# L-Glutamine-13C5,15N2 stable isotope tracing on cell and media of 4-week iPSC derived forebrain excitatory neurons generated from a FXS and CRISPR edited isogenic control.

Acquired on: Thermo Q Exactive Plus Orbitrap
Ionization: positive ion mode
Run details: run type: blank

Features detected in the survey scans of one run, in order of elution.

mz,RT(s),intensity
388.181,843,3.8e4
274.057,843,3.7e4
273.960,843,3.2e4
197.008,845,8.4e4
400.244,845,5.9e4
228.171,845,5.1e4
211.108,845,4.5e4
102.067,845,4.5e4
209.165,845,4.1e4
212.106,846,4.8e4
164.107,848,4.6e4
123.007,848,4.4e4
261.946,848,4.4e4
198.001,848,4.2e4
268.893,849,6.0e4
184.108,849,4.0e4
176.092,849,3.6e4
181.122,850,4.7e4
195.088,850,4.6e4
105.103,850,4.6e4
181.134,850,3.9e4
284.927,852,4.4e4
326.280,852,4.1e4
186.912,852,3.8e4
209.129,852,3.7e4
529.235,853,6.7e4
340.268,853,4.8e4
203.956,855,1.0e5
134.072,855,4.9e4
212.128,855,3.7e4
178.098,855,3.5e4
196.126,856,3.6e4
128.144,858,5.8e4
126.074,858,4.6e4
198.128,858,4.3e4
365.207,858,4.1e4
438.841,859,6.1e4
197.092,859,4.2e4
225.196,859,3.7e4
133.086,859,3.5e4
219.983,861,4.5e4
274.994,861,4.2e4
172.146,861,3.7e4
74.061,862,8.1e5
209.190,862,4.1e4
201.123,862,3.4e4
219.989,864,8.2e4
202.918,864,7.2e4
260.912,864,5.2e4
244.934,864,5.1e4
209.154,864,4.5e4
228.123,864,4.3e4
121.973,864,4.1e4
146.926,864,3.7e4
168.113,864,3.3e4
157.989,865,5.8e4
159.100,865,5.1e4
179.118,865,4.7e4
198.001,865,4.1e4
230.175,865,4.1e4
367.182,866,2.1e5
79.042,866,5.7e4
186.149,866,5.1e4
138.103,866,4.3e4
291.640,866,4.2e4
261.946,866,3.6e4
135.117,868,4.6e4
96.056,868,4.5e4
144.077,868,4.3e4
193.122,868,3.9e4
162.112,869,5.4e4
201.973,869,4.6e4
159.157,869,3.3e4
202.144,869,3.1e4
96.081,871,9.0e5
389.345,871,4.4e4
149.096,871,4.4e4
140.021,871,4.0e4
235.180,871,3.9e4
213.094,871,3.4e4
162.929,872,8.2e4
127.123,872,6.0e4
124.004,872,5.2e4
120.102,872,4.9e4
308.884,872,4.2e4
199.015,874,4.7e4
127.058,874,3.4e4
217.191,875,3.7e4
158.986,878,5.3e4
139.075,878,3.3e4
174.149,880,5.0e4
105.103,880,4.5e4
123.007,880,4.4e4
123.081,880,3.9e4
314.269,881,5.5e4
383.217,881,5.1e4
163.108,881,3.7e4
103.132,881,3.2e4
251.173,882,5.7e4
297.242,882,4.4e4
365.207,882,3.4e4
192.138,882,3.2e4
75.064,884,4.7e4
388.180,884,4.6e4
180.138,884,4.2e4
123.067,884,4.1e4
107.071,885,5.2e4
108.056,885,4.9e4
195.113,885,4.9e4
238.180,885,4.8e4
153.077,885,4.2e4
175.122,885,4.2e4
139.098,885,4.0e4
122.060,885,3.7e4
141.051,887,1.3e5
161.999,887,6.1e4
203.184,887,4.5e4
195.138,887,4.4e4
212.128,887,4.1e4
126.078,887,3.9e4
165.068,888,1.5e5
221.074,888,5.4e4
133.101,888,4.7e4
197.092,888,4.1e4
130.106,888,4.0e4
244.934,888,3.9e4
183.149,888,3.8e4
147.055,888,3.6e4
150.103,888,3.5e4
96.081,890,8.4e5
214.144,890,6.6e4
273.142,890,6.5e4
237.196,890,5.6e4
164.092,890,5.1e4
184.920,890,5.1e4
211.108,890,4.5e4
200.164,890,4.3e4
182.092,890,4.3e4
185.184,890,3.8e4
113.112,890,3.7e4
260.072,890,3.5e4
280.983,891,6.5e4
251.173,891,6.1e4
105.070,891,5.1e4
115.076,891,4.3e4
186.912,891,3.7e4
147.068,891,3.2e4
74.061,893,9.2e5
121.076,893,4.6e4
326.280,893,3.9e4
160.965,894,4.4e4
163.087,894,3.9e4
79.042,894,3.8e4
228.171,894,3.8e4
274.057,895,4.4e4
389.345,895,4.3e4
132.150,895,4.3e4
206.190,897,4.5e4
117.091,897,4.4e4
192.102,897,4.3e4
225.196,897,3.5e4
208.939,897,3.5e4
123.117,897,3.4e4
172.112,898,6.3e4
144.077,898,5.0e4
241.180,898,4.7e4
135.117,898,4.4e4
128.090,898,4.2e4
146.926,898,4.0e4
218.949,898,3.6e4
134.073,900,5.2e4
139.098,900,3.6e4
145.934,901,5.2e4
228.123,901,5.0e4
199.015,901,3.7e4
204.123,901,3.5e4
195.974,904,7.5e4
221.023,904,6.7e4
87.100,904,5.6e4
74.095,906,1.0e5
121.973,906,4.4e4
184.097,906,4.4e4
378.900,906,4.3e4
223.954,906,3.9e4
126.103,906,3.7e4
83.061,907,7.3e5
126.075,907,5.1e4
215.158,907,4.3e4
193.122,907,4.3e4
201.973,907,4.1e4
113.103,907,4.0e4
251.146,909,5.8e4
87.045,909,5.6e4
189.123,909,5.5e4
389.345,909,5.0e4
158.093,909,4.7e4
200.237,909,4.3e4
180.087,910,1.7e5
105.070,910,5.1e4
129.074,910,4.8e4
